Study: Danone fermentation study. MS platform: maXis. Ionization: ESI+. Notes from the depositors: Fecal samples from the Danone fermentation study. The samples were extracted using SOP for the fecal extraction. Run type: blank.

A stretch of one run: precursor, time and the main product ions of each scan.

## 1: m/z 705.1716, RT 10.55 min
#M/Z	Abund
81.032	0.09
87.044	0.34
117.090	0.14
186.121	0.15
200.120	0.16
215.141	0.09
233.174	0.09
267.177	0.13
325.216	0.10
365.136	1.00
366.134	0.18
417.239	0.10
447.288	0.11
702.471	0.09
703.424	0.18
703.500	0.11
705.169	0.23

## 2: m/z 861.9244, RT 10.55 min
#M/Z	Abund
233.176	0.16
312.212	0.14
409.264	0.15
438.288	0.28
467.817	0.14
495.316	0.13
525.359	0.13
554.373	0.21
574.408	0.12
793.498	0.18
795.538	0.21
802.885	0.34
803.215	0.34
803.555	0.28
817.568	0.13
853.594	0.15
854.650	0.16
858.072	0.15
858.585	0.20
859.277	0.50
859.617	0.58
859.714	0.21
859.826	0.15
859.894	0.16
859.951	0.51
860.239	0.25
860.284	0.28
861.933	1.00

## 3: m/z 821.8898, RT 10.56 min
#M/Z	Abund
81.025	0.05
87.042	0.19
205.109	0.05
291.186	0.05
417.250	0.05
587.021	0.07
705.306	0.05
714.838	0.06
783.526	0.05
802.885	0.08
803.214	0.12
803.554	0.08
803.868	0.05
804.241	0.06
806.548	0.06
806.889	0.06
818.588	0.06
818.927	0.15
819.249	0.09
819.552	0.06
819.891	0.33
820.120	0.07
820.231	0.53
821.887	1.00

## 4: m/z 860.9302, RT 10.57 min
#M/Z	Abund
117.093	0.10
221.185	0.06
302.210	0.06
310.698	0.06
363.929	0.06
398.776	0.06
509.040	0.06
525.339	0.06
554.373	0.07
567.060	0.06
612.415	0.09
622.456	0.06
679.457	0.06
706.154	0.06
737.498	0.08
795.545	0.08
802.868	0.07
803.211	0.11
803.573	0.08
854.903	0.06
856.901	0.07
858.588	0.21
859.096	0.06
859.193	0.10
859.275	0.44
859.385	0.06
860.925	1.00

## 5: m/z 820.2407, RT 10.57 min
#M/Z	Abund
87.043	0.32
101.100	0.20
258.164	0.16
313.221	0.17
371.241	0.21
417.227	0.16
466.829	0.17
533.439	0.19
640.432	0.16
669.456	0.19
669.916	0.19
739.486	0.15
741.524	0.15
787.013	0.18
802.943	0.25
803.222	0.29
806.234	0.18
806.535	0.27
812.558	0.18
816.054	1.00
816.122	0.15
816.560	0.30
816.716	0.33
817.066	0.15
818.240	0.29
818.555	0.20
818.718	0.19
820.232	0.97

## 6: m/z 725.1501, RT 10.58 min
#M/Z	Abund
87.042	0.17
115.077	0.08
139.073	0.10
140.083	0.06
233.175	0.06
273.188	0.13
274.003	0.05
359.141	0.06
457.270	0.06
556.132	0.06
642.435	0.05
661.070	0.07
685.328	0.06
685.371	0.06
685.438	1.00
686.443	0.36
687.345	0.06
687.454	0.12
705.478	0.06
706.816	0.20
721.509	0.14
721.625	0.06
722.507	0.08
722.689	0.08
723.071	0.06
723.509	0.18
723.600	0.06
725.155	0.70

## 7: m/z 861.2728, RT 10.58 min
#M/Z	Abund
81.031	0.07
100.111	0.05
273.194	0.03
316.197	0.03
525.362	0.05
547.416	0.04
551.628	0.04
554.368	0.06
559.517	0.07
587.557	0.06
592.912	0.04
613.932	0.04
761.718	0.04
783.102	0.04
795.560	0.04
806.185	0.04
840.902	0.05
857.562	0.04
857.622	0.04
858.083	0.06
858.303	0.04
858.486	0.04
858.578	0.05
858.819	0.05
859.279	0.19
859.350	0.04
859.604	0.11
861.263	1.00

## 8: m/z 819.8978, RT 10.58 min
#M/Z	Abund
81.030	0.22
87.043	0.53
99.078	0.21
175.137	0.29
200.124	0.24
211.091	0.18
313.202	0.18
365.140	0.23
371.245	0.21
452.289	0.19
453.977	0.19
582.964	0.21
685.446	0.24
707.470	0.25
772.520	0.20
785.504	0.24
803.229	0.22
815.490	0.24
815.547	0.28
815.680	0.24
816.007	0.22
816.061	1.00
816.565	0.60
816.695	0.22
817.048	0.38
817.693	0.18
818.264	0.19
819.900	0.90

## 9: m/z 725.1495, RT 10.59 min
#M/Z	Abund
81.026	0.06
87.045	0.11
99.079	0.06
117.091	0.05
175.129	0.06
185.123	0.04
389.248	0.06
393.258	0.04
417.230	0.04
493.373	0.04
530.342	0.07
663.456	0.05
664.447	0.05
671.397	0.04
685.311	0.05
685.435	1.00
686.445	0.32
687.452	0.06
704.467	0.07
706.142	0.11
706.462	0.09
721.511	0.06
721.579	0.05
721.871	0.05
722.511	0.11
723.166	0.14
723.505	0.13
725.150	0.51

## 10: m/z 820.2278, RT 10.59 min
#M/Z	Abund
87.044	0.44
175.137	0.14
229.140	0.26
261.178	0.22
355.237	0.14
532.426	0.28
543.370	0.14
544.212	0.16
686.433	0.15
723.841	0.14
748.513	0.18
766.281	0.15
766.503	0.30
801.296	0.15
804.338	0.17
806.548	0.20
816.077	0.43
816.552	0.53
816.701	0.29
817.063	0.20
817.745	0.14
818.261	0.15
818.520	0.15
818.596	0.38
820.237	1.00

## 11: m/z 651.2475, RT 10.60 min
#M/Z	Abund
97.925	0.02
97.941	0.03
101.096	0.03
159.091	0.01
215.140	0.01
242.287	0.02
273.181	0.02
300.961	0.01
307.082	0.02
307.962	0.02
316.845	0.01
337.007	0.02
337.104	1.00
338.106	0.27
383.257	0.02
429.164	0.01
454.217	0.02
481.258	0.02
487.334	0.02
506.679	0.02
612.932	0.02
628.413	0.02
647.428	0.05
647.762	0.04
648.103	0.02
648.358	0.02
648.441	0.11
649.418	0.05

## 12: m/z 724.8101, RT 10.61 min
#M/Z	Abund
81.031	0.11
87.044	0.14
172.962	0.07
229.140	0.07
258.164	0.07
287.703	0.07
316.210	0.10
399.241	0.10
587.553	0.09
591.381	0.06
597.898	0.06
661.805	0.06
685.433	1.00
686.437	0.38
687.436	0.13
706.486	0.09
710.715	0.07
721.144	0.07
721.496	0.16
722.504	0.12
723.046	0.07
723.161	0.33
724.814	0.89

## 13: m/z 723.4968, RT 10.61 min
#M/Z	Abund
81.029	0.17
87.044	0.26
200.132	0.11
233.170	0.10
267.186	0.08
287.186	0.08
306.206	0.08
325.219	0.08
345.231	0.11
353.900	0.12
664.709	0.08
685.437	1.00
686.437	0.23
706.163	0.08
706.453	0.08
716.849	0.08
719.572	0.10
720.139	0.11
720.468	0.18
721.503	0.37
721.588	0.10
721.837	0.12
723.501	0.23

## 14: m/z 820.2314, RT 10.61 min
#M/Z	Abund
87.043	0.33
117.088	0.13
229.138	0.17
257.831	0.18
316.212	0.15
335.878	0.13
337.102	0.18
437.265	0.17
457.261	0.17
598.400	0.15
604.993	0.12
687.466	0.16
695.979	0.13
705.051	0.12
759.266	0.14
786.005	0.13
787.198	0.14
799.488	0.13
803.229	0.13
815.080	0.17
816.056	0.27
816.108	0.12
816.560	0.32
816.670	0.18
817.071	0.21
818.253	0.13
818.594	0.36
820.236	1.00

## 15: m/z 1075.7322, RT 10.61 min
#M/Z	Abund
87.043	0.21
97.064	0.07
147.998	0.07
158.960	0.11
203.132	0.14
226.953	0.21
235.177	0.08
283.160	0.08
337.103	0.07
362.929	0.07
390.201	0.07
704.961	0.08
706.169	0.09
785.542	0.08
951.798	0.08
990.668	0.17
993.707	0.07
997.662	0.08
1028.697	0.08
1047.185	0.11
1053.198	0.10
1067.149	0.09
1072.796	0.07
1073.013	0.07
1073.178	0.08
1073.231	0.09
1073.750	0.36
1075.729	1.00

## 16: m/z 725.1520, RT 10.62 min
#M/Z	Abund
87.043	0.17
175.133	0.06
200.119	0.06
229.146	0.09
389.265	0.05
411.940	0.04
685.435	0.73
686.441	0.29
687.427	0.06
688.440	0.04
704.458	0.04
706.141	0.06
706.477	0.10
720.031	0.05
721.853	0.05
722.527	0.05
722.610	0.05
723.153	0.14
723.494	0.24
723.633	0.05
725.147	1.00

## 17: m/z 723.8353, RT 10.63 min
#M/Z	Abund
81.031	0.13
87.043	0.30
177.115	0.08
276.844	0.07
292.222	0.07
359.884	0.08
389.261	0.08
394.240	0.13
591.348	0.08
685.440	1.00
686.438	0.36
706.825	0.14
719.486	0.08
720.487	0.14
721.463	0.14
721.511	0.30
721.628	0.12
721.749	0.07

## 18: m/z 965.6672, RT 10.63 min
#M/Z	Abund
81.028	0.07
99.081	0.07
157.121	0.06
158.965	0.06
190.904	0.06
226.951	0.12
305.249	0.07
323.935	0.06
338.121	0.07
355.111	0.06
432.852	0.08
706.145	0.07
797.625	0.08
861.607	0.06
874.583	0.08
902.631	0.06
910.283	0.06
938.381	0.07
938.640	0.06
942.649	0.09
943.143	0.07
961.175	0.16
961.676	0.08
962.439	0.09
962.652	0.12
963.171	0.15
963.685	0.19
965.656	1.00

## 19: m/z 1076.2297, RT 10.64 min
#M/Z	Abund
87.050	0.05
101.096	0.04
115.076	0.05
117.092	0.04
118.092	0.05
158.963	0.10
203.133	0.05
230.976	0.06
306.174	0.05
417.251	0.05
545.339	0.05
757.493	0.04
786.054	0.05
841.973	0.05
855.566	0.05
994.709	0.07
1003.207	0.05
1026.056	0.05
1032.714	0.05
1048.028	0.05
1052.723	0.13
1053.221	0.09
1072.247	0.05
1073.104	0.05
1073.248	0.14
1073.751	0.25
1074.306	0.09
1076.228	1.00

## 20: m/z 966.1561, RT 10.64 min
#M/Z	Abund
81.030	0.06
143.104	0.07
186.126	0.06
217.918	0.07
273.209	0.06
298.987	0.09
331.251	0.07
370.235	0.10
437.746	0.07
650.496	0.08
706.156	0.06
706.771	0.09
735.506	0.07
836.251	0.08
879.609	0.06
919.982	0.06
931.644	0.08
931.704	0.08
955.873	0.08
961.667	0.09
962.174	0.18
962.669	0.20
962.719	0.06
963.033	0.08
963.192	0.19
963.669	0.10
964.164	0.08
966.169	1.00

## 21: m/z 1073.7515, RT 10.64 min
#M/Z	Abund
87.045	0.30
178.124	0.20
234.181	0.21
280.086	0.19
399.239	0.20
491.184	0.20
533.309	0.19
632.851	0.20
725.492	0.34
874.245	0.21
874.590	0.20
905.481	0.20
911.006	0.21
924.314	0.24
954.378	0.20
969.659	0.20
996.224	0.30
1017.013	0.27
1023.697	0.27
1046.128	0.35
1053.265	0.34
1054.227	0.27
1057.349	0.20
1057.726	0.19
1065.794	0.20
1070.771	0.31
1071.263	0.28
1073.754	1.00

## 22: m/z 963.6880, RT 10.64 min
#M/Z	Abund
87.044	0.11
157.122	0.13
177.116	0.12
226.952	0.12
244.127	0.18
311.150	0.11
533.384	0.11
546.081	0.11
753.492	0.14
765.461	0.15
795.349	0.12
895.044	0.14
921.598	0.14
932.141	0.11
936.625	0.19
938.155	0.14
942.649	0.19
943.539	0.13
943.639	0.13
959.637	0.72
960.003	0.13
960.142	1.00
960.255	0.12
960.659	0.92
960.781	0.13
961.173	0.49
961.665	0.33
962.163	0.12

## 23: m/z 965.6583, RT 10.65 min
#M/Z	Abund
90.978	0.08
286.970	0.06
366.151	0.07
418.988	0.07
444.995	0.06
488.879	0.06
605.941	0.08
735.438	0.09
827.064	0.07
827.163	0.11
832.966	0.09
833.156	0.06
861.291	0.08
921.615	0.11
922.162	0.06
930.635	0.09
930.885	0.09
931.652	0.11
942.644	0.07
943.153	0.10
943.661	0.11
961.130	0.29
961.682	0.08
961.925	0.15
962.635	0.13
963.171	0.29
963.697	0.19
965.656	1.00

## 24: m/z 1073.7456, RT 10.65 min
#M/Z	Abund
87.044	0.19
99.078	0.20
158.964	0.20
200.122	0.47
227.127	0.31
230.142	0.23
287.682	0.22
367.223	0.21
389.248	0.25
423.266	0.20
709.390	0.20
709.505	0.21
765.238	0.20
835.597	0.24
879.921	0.25
989.197	0.21
989.662	0.24
1047.204	0.27
1052.712	0.50
1053.210	0.44
1053.720	0.23
1054.702	0.32
1069.206	0.20
1071.497	0.24
1071.629	0.21
1071.760	0.21
1071.822	0.22
1073.749	1.00

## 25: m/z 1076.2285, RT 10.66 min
#M/Z	Abund
87.043	0.09
88.045	0.05
95.088	0.02
200.120	0.04
203.132	0.03
226.947	0.03
252.879	0.02
515.315	0.03
647.406	0.03
673.030	0.02
709.031	0.03
723.152	0.03
725.732	0.02
843.560	0.03
885.980	0.03
989.660	0.02
1000.707	0.02
1030.246	0.03
1046.700	0.03
1052.745	0.05
1053.235	0.07
1053.657	0.03
1053.720	0.05
1069.840	0.02
1073.243	0.13
1073.760	0.27
1074.266	0.12
1076.227	1.00

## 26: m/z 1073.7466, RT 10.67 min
#M/Z	Abund
87.042	0.27
117.091	0.28
200.124	0.15
203.133	0.16
204.130	0.16
271.182	0.12
295.115	0.12
389.247	0.12
491.339	0.21
640.952	0.15
706.454	0.12
752.631	0.13
763.026	0.15
863.584	0.12
873.631	0.18
899.410	0.21
916.618	0.14
988.672	0.16
1015.690	0.16
1023.694	0.12
1030.734	0.13
1047.086	0.16
1052.701	0.13
1053.218	0.24
1053.702	0.21
1055.729	0.12
1071.744	0.18
1073.750	1.00

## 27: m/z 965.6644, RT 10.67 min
#M/Z	Abund
175.079	0.06
177.120	0.06
184.891	0.05
273.024	0.06
294.944	0.10
462.937	0.08
555.045	0.06
599.422	0.07
826.546	0.07
861.229	0.05
861.611	0.08
873.096	0.06
885.019	0.06
900.653	0.06
914.124	0.07
922.166	0.06
940.431	0.08
943.171	0.08
943.667	0.07
951.920	0.07
961.160	0.14
961.609	0.07
961.671	0.11
962.192	0.12
962.694	0.12
963.186	0.10
963.683	0.31
965.662	1.00

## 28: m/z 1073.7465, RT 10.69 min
#M/Z	Abund
87.046	1.00
91.979	0.19
117.091	0.32
131.079	0.36
168.078	0.21
176.133	0.24
194.952	0.31
261.171	0.38
285.072	0.21
295.101	0.20
457.271	0.20
592.386	0.26
649.413	0.29
690.785	0.21
705.432	0.29
707.458	0.30
958.337	0.25
971.385	0.20
989.189	0.19
989.659	0.28
990.180	0.19
1024.755	0.20
1052.717	0.76
1053.235	0.77
1055.263	0.23
1068.207	0.20
1070.790	0.45
1071.963	0.24

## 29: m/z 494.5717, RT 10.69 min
#M/Z	Abund
90.978	0.03
132.980	0.01
158.965	0.03
204.987	0.01
220.770	0.01
226.958	0.02
233.082	0.01
241.006	0.01
267.028	0.01
270.327	0.03
325.197	0.01
332.974	0.01
338.031	0.01
356.924	0.01
361.197	0.01
394.965	0.01
424.915	0.01
447.209	0.01
448.936	0.01
449.262	0.01
454.963	0.01
465.819	0.01
490.145	0.01
491.271	0.01
492.539	0.01
492.562	0.02
492.655	0.02
494.565	1.00

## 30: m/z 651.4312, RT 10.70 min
#M/Z	Abund
88.038	0.01
104.011	0.02
134.031	0.02
157.106	0.01
232.780	0.02
270.834	0.01
308.124	0.02
337.105	1.00
338.108	0.19
339.108	0.03
340.104	0.01
423.972	0.01
438.301	0.01
516.344	0.01
582.870	0.02
587.535	0.01
608.994	0.01
623.091	0.02
647.750	0.02
648.108	0.06
648.351	0.03
648.440	0.08
648.763	0.03
649.212	0.01
649.422	0.06
649.482	0.02
649.711	0.01
651.440	0.09

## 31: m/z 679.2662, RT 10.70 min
#M/Z	Abund
158.962	0.03
270.983	0.03
314.184	0.03
336.982	0.03
337.105	0.34
338.112	0.09
339.105	0.03
355.763	0.06
364.254	0.04
365.081	0.03
365.136	1.00
366.138	0.26
367.151	0.03
395.010	0.05
409.277	0.03
416.264	0.03
551.321	0.04
607.383	0.03
611.448	0.03
620.448	0.04
631.389	0.03
632.413	0.04
655.406	0.03
663.458	0.10
664.451	0.03
677.256	0.04
677.404	0.40
677.466	0.07

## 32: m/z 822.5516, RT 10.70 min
#M/Z	Abund
87.044	0.22
169.116	0.06
175.137	0.07
203.129	0.06
300.981	0.06
337.104	0.06
412.281	0.06
484.280	0.06
510.832	0.06
554.618	0.06
568.364	0.06
655.922	0.06
755.059	0.07
756.609	0.05
769.531	0.08
786.549	0.08
787.044	0.06
803.225	0.06
803.560	0.07
812.940	0.06
817.056	0.08
819.576	0.06
819.898	0.30
820.129	0.06
820.231	0.26
820.561	0.33
820.913	0.17
822.563	1.00

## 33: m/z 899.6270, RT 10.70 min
#M/Z	Abund
87.047	0.14
158.965	0.14
226.950	0.18
273.191	0.13
275.177	0.13
337.113	0.17
364.250	0.11
365.131	0.11
380.251	0.17
447.290	0.12
554.376	0.14
559.511	0.12
560.482	0.11
560.532	0.12
571.516	0.11
618.135	0.14
803.220	0.11
821.562	0.12
822.218	0.13
831.172	0.13
878.138	0.15
879.617	0.12
883.403	0.13
896.114	0.14
896.331	0.14
897.634	0.20
897.994	0.24
899.616	1.00

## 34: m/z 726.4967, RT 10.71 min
#M/Z	Abund
87.044	0.20
99.080	0.03
117.093	0.03
200.122	0.03
203.126	0.05
215.143	0.04
258.162	0.05
261.170	0.05
267.175	0.03
287.187	0.04
296.188	0.03
685.349	0.03
685.440	0.25
686.436	0.08
687.446	0.05
723.158	0.10
723.501	0.24
723.738	0.03
723.827	0.16
724.180	0.07
724.430	0.03
724.518	0.13
724.751	0.06
724.814	1.00
724.989	0.05
726.495	0.18

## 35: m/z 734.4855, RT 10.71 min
#M/Z	Abund
142.953	0.19
194.956	0.18
213.144	0.18
229.128	0.18
233.173	0.17
273.192	0.19
337.111	0.16
415.231	0.23
420.891	0.20
421.224	0.18
429.263	0.17
492.961	0.20
619.762	0.20
689.442	0.73
690.445	0.21
698.464	0.38
714.819	0.16
719.159	0.17
719.813	0.22
730.311	0.17
731.052	0.20
731.481	0.28
731.527	0.20
731.594	0.20
732.034	0.19
732.154	0.18
732.502	0.22
734.492	1.00

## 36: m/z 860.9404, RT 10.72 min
#M/Z	Abund
313.199	0.09
315.972	0.06
337.081	0.06
343.232	0.06
380.255	0.08
438.784	0.07
447.295	0.14
477.346	0.05
525.339	0.12
548.944	0.07
587.556	0.07
591.383	0.08
603.408	0.06
677.409	0.06
679.493	0.07
775.520	0.06
796.551	0.07
807.552	0.07
816.941	0.06
832.034	0.07
837.129	0.06
853.575	0.08
857.586	0.13
858.045	0.13
858.611	0.18
859.211	0.07
859.272	0.25
860.935	1.00

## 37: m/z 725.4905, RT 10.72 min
#M/Z	Abund
81.031	0.05
87.044	0.14
101.097	0.04
117.089	0.04
200.124	0.04
203.128	0.05
247.837	0.03
287.184	0.04
291.213	0.03
302.205	0.03
345.228	0.03
685.436	0.27
686.439	0.07
706.153	0.05
723.171	0.17
723.499	0.37
723.835	0.22
725.491	1.00

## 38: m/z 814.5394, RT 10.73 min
#M/Z	Abund
87.043	0.35
99.079	0.20
158.962	0.12
185.120	0.14
215.164	0.25
226.950	0.16
258.160	0.12
409.771	0.11
491.076	0.12
507.324	0.11
524.355	0.11
567.025	0.11
603.913	0.11
622.914	0.11
640.437	0.16
673.114	0.12
733.529	0.11
779.034	0.18
788.859	0.11
796.574	0.11
803.340	0.12
811.507	0.12
811.899	0.13
812.063	0.18
812.564	0.45
812.885	0.14
813.023	0.11
814.539	1.00

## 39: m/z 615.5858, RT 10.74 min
#M/Z	Abund
169.120	0.04
214.963	0.05
216.919	0.04
233.075	0.05
298.969	0.09
298.998	0.04
341.049	0.04
342.035	0.05
342.187	0.05
397.122	0.08
448.961	0.06
531.954	0.05
536.975	0.04
559.503	0.04
573.272	0.05
573.360	0.15
603.531	0.05
611.399	0.06
611.888	0.27
612.392	0.35
612.918	0.06
613.373	0.06
613.434	0.06
613.479	0.06
613.534	0.08
613.626	0.06
613.860	0.04
615.583	1.00

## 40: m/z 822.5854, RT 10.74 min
#M/Z	Abund
87.044	0.20
175.035	0.10
233.171	0.10
316.690	0.11
324.881	0.10
357.087	0.12
359.207	0.11
393.737	0.13
445.278	0.11
525.859	0.10
625.918	0.10
650.943	0.14
652.407	0.11
775.169	0.10
802.542	0.17
802.868	0.14
806.537	0.12
808.143	0.12
815.900	0.11
818.580	0.19
818.914	0.26
819.814	0.10
819.904	0.53
820.240	0.62
820.570	1.00
820.682	0.13
820.905	0.56
821.047	0.34

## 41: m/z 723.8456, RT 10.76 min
#M/Z	Abund
81.030	0.13
87.044	0.53
117.093	0.29
175.134	0.20
187.128	0.12
200.121	0.13
229.151	0.16
244.172	0.12
409.283	0.14
685.435	1.00
686.437	0.29
718.510	0.15
718.845	0.12
720.498	0.12
721.157	0.12
721.509	0.16
721.841	0.16
723.840	0.70

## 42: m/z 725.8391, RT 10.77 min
#M/Z	Abund
81.030	0.04
87.042	0.10
101.096	0.03
117.089	0.05
175.136	0.05
200.121	0.03
229.140	0.03
258.166	0.04
273.188	0.04
286.857	0.02
291.215	0.03
305.870	0.03
661.495	0.03
685.440	0.22
686.441	0.11
687.446	0.04
709.483	0.03
722.521	0.04
723.166	0.17
723.243	0.03
723.428	0.04
723.502	0.19
723.831	0.19
724.165	0.07
724.249	0.03
725.833	1.00

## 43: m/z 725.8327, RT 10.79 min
#M/Z	Abund
81.030	0.03
87.043	0.06
99.080	0.03
117.091	0.11
186.124	0.05
200.122	0.05
215.152	0.05
233.175	0.05
244.163	0.04
258.122	0.04
267.180	0.03
291.214	0.04
487.327	0.03
531.350	0.03
533.334	0.03
685.437	0.22
686.447	0.09
687.440	0.06
718.833	0.03
721.002	0.03
722.499	0.05
723.164	0.09
723.497	0.19
723.737	0.03
723.842	0.17
724.180	0.11
725.832	1.00

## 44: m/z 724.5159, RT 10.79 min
#M/Z	Abund
87.043	0.79
99.081	0.21
117.092	0.15
175.130	0.19
186.129	0.13
215.144	0.16
233.179	0.11
255.155	0.11
287.188	0.10
313.200	0.10
371.251	0.17
472.803	0.10
588.890	0.11
621.436	0.11
654.912	0.11
685.431	1.00
686.437	0.37
704.468	0.12
721.483	0.21
722.516	0.11

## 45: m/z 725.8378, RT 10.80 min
#M/Z	Abund
81.031	0.03
87.043	0.09
99.082	0.03
117.090	0.07
175.133	0.03
215.138	0.03
229.145	0.04
233.178	0.03
244.170	0.03
267.176	0.04
273.187	0.03
286.863	0.03
325.224	0.03
337.102	0.03
685.366	0.03
685.438	0.29
686.440	0.11
687.452	0.04
722.513	0.05
723.160	0.06
723.499	0.12
723.564	0.04
723.841	0.17
724.000	0.06
724.168	0.12
724.250	0.03
725.833	1.00

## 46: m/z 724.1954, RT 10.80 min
#M/Z	Abund
81.030	0.21
87.046	0.37
99.079	0.12
115.079	0.13
117.089	0.17
175.123	0.12
215.143	0.14
229.145	0.17
255.157	0.14
287.178	0.16
302.200	0.17
302.713	0.13
313.197	0.13
345.230	0.13
383.275	0.13
685.442	1.00
686.438	0.41
699.470	0.12
718.175	0.12
721.206	0.13
721.497	0.24
721.602	0.12
722.098	0.17

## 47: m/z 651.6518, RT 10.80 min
#M/Z	Abund
162.996	0.03
170.967	0.02
216.930	0.02
247.831	0.04
267.168	0.02
333.866	0.02
336.796	0.02
336.838	0.02
337.103	1.00
337.232	0.02
338.109	0.20
339.119	0.03
380.256	0.02
438.288	0.02
486.946	0.02
512.983	0.02
513.273	0.02
564.994	0.02
589.369	0.02
593.617	0.02
641.786	0.02
648.105	0.07
648.392	0.03
648.444	0.10
648.783	0.04
648.954	0.02
649.447	0.05
650.114	0.02

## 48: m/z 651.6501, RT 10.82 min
#M/Z	Abund
163.091	0.01
179.048	0.02
179.206	0.02
310.103	0.02
311.291	0.02
337.105	1.00
337.412	0.01
338.107	0.16
339.117	0.05
340.109	0.01
368.396	0.02
391.045	0.01
413.021	0.02
481.265	0.02
518.879	0.01
525.853	0.01
584.993	0.01
593.585	0.02
612.390	0.02
612.912	0.01
647.491	0.02
648.084	0.04
648.440	0.09
648.761	0.05
649.111	0.02
649.418	0.05
649.439	0.05
649.545	0.02

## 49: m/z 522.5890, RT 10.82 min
#M/Z	Abund
87.041	0.29
90.978	0.30
126.973	0.34
131.071	0.30
158.963	0.69
199.058	0.25
226.954	0.31
270.321	0.36
278.895	0.44
295.154	0.27
313.096	0.22
330.845	0.21
336.047	0.32
337.096	0.21
345.991	0.27
354.933	0.31
356.888	0.23
385.100	0.25
439.943	0.32
451.033	0.21
453.235	0.32
480.998	0.39
481.285	0.30
487.975	0.27
515.602	0.29
518.892	0.23
519.268	0.43
520.583	1.00

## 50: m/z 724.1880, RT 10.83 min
#M/Z	Abund
81.029	0.10
87.043	0.26
115.076	0.09
117.091	0.37
186.127	0.10
215.165	0.10
244.164	0.18
247.834	0.14
267.178	0.15
360.241	0.16
389.260	0.14
396.944	0.09
554.871	0.09
587.579	0.09
685.440	1.00
686.441	0.29
687.446	0.10
707.824	0.10
721.512	0.16
721.846	0.12
724.178	0.25

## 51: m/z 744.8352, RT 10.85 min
#M/Z	Abund
81.032	0.15
83.058	0.10
133.088	0.08
150.108	0.08
180.812	0.13
184.979	0.08
249.180	0.08
316.206	0.10
364.243	0.09
365.134	0.10
593.006	0.08
631.690	0.10
654.534	0.12
724.838	0.10
725.485	0.12
725.529	0.10
725.797	0.11
725.839	0.10
726.183	0.28
741.500	0.13
741.703	0.09
742.513	0.52
742.850	0.17
742.890	0.17
743.013	0.11
743.170	0.21
743.218	0.08
744.832	1.00
